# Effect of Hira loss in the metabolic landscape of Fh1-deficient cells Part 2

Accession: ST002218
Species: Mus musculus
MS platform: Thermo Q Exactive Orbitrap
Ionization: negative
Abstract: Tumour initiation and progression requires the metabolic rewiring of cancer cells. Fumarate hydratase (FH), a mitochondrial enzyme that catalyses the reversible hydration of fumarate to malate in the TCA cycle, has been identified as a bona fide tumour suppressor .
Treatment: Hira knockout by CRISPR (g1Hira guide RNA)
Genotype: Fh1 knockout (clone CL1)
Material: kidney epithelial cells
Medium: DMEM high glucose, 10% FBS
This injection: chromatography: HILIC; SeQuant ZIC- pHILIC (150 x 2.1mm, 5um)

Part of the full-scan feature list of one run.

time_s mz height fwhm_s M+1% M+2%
1070 250.940 1.0e6 15 - -
1070 228.923 8.8e5 18 - -
1070 168.962 8.8e5 19 - -
1070 400.846 8.0e5 15 - -
1070 294.921 6.3e5 8 - -
1070 334.917 6.1e5 8 - -
1070 257.922 5.8e5 18 - -
1070 91.040 4.9e5 57 - -
1070 822.755 4.3e5 13 - -
1070 352.863 4.1e5 15 - -
1070 420.864 4.0e5 5 - -
1070 705.798 3.6e5 5 - -
1070 208.954 3.4e5 15 - -
1070 334.923 3.0e5 18 - -
1070 898.211 2.9e5 9 - -
1070 400.950 1.9e5 16 - -
1070 82.972 1.9e5 13 - -
1072 150.962 1.2e6 19 - -
1072 295.405 1.2e6 13 - -
1072 468.856 1.1e6 15 - -
1072 643.797 1.1e6 13 - -
1072 334.876 8.6e5 18 - -
1072 686.277 8.0e5 10 53 -
1072 864.717 7.9e5 11 - -
1072 716.790 7.3e5 13 - -
1072 811.761 6.8e5 6 - -
1072 462.869 6.2e5 16 - -
1072 403.878 6.1e5 16 - -
1072 383.889 5.9e5 11 - -
1072 100.002 5.5e5 15 - -
1072 825.227 5.3e5 10 - -
1072 845.224 4.9e5 10 - -
1072 230.947 4.7e5 6 - -
1072 769.770 4.6e5 11 - -
1072 128.981 4.5e5 11 - -
1072 724.774 4.4e5 6 - -
1072 293.920 4.3e5 9 - -
1072 663.807 4.2e5 11 - -
1072 253.927 3.8e5 15 - -
1072 286.891 3.7e5 16 - -
1072 286.925 3.4e5 10 - -
1072 138.999 3.4e5 7 - -
1072 185.976 3.2e5 9 - -
1072 321.915 1.8e5 9 - -
1072 83.726 1.8e5 16 - -
1072 91.638 1.7e5 11 - -
1072 515.851 1.7e5 11 - -
1072 706.781 1.5e5 10 - -
1073 707.771 1.2e6 13 - -
1073 666.281 1.1e6 11 79 -
1073 749.762 8.8e5 11 - -
1073 633.295 8.5e5 14 62 -
1073 588.836 6.5e5 13 - -
1073 168.973 6.4e5 20 - -
1073 297.915 6.3e5 18 - -
1073 683.441 6.2e5 6 - -
1073 739.260 6.0e5 14 67 -
1073 860.048 5.7e5 14 - -
1073 303.909 5.0e5 11 - -
1073 873.379 5.0e5 10 - -
1073 211.953 4.7e5 16 - -
1073 574.821 4.4e5 11 - -
1073 199.955 4.3e5 9 - -
1073 82.975 4.3e5 10 - -
1073 637.293 3.8e5 10 - -
1073 800.770 3.8e5 13 - -
1073 187.955 3.7e5 19 - -
1073 690.276 3.5e5 8 - -
1073 100.220 3.4e5 10 - -
1073 271.938 3.1e5 10 - -
1073 646.792 3.1e5 6 - -
1073 169.968 3.0e5 14 - -
1073 710.272 2.9e5 7 - -
1073 231.943 2.0e5 16 - -
1073 469.851 1.7e5 13 - -
1073 182.923 1.5e5 18 - -
1073 789.780 1.5e5 10 - -
1073 480.853 1.4e5 16 - -
1073 288.888 1.4e5 16 - -
1074 719.263 1.1e6 10 131 -
1074 560.317 1.1e6 14 73 -
1074 489.854 1.1e6 13 - -
1074 813.735 1.0e6 10 - -
1074 84.991 9.1e5 20 - -
1074 99.006 8.7e5 15 - -
1074 780.760 8.3e5 6 - -
1074 866.718 7.6e5 10 - -
1074 555.826 7.1e5 9 - -
1074 754.084 6.9e5 8 - -
1074 567.831 5.6e5 6 - -
1074 838.057 5.3e5 14 - -
1074 792.244 5.2e5 10 81 -
1074 727.780 5.2e5 11 - -
1074 495.842 5.2e5 10 - -
1074 180.961 4.9e5 11 - -
1074 359.892 4.7e5 10 - -
1074 855.727 4.6e5 10 - -
1074 381.880 4.5e5 9 - -
1074 454.352 4.0e5 11 - -
1074 833.744 3.6e5 11 - -
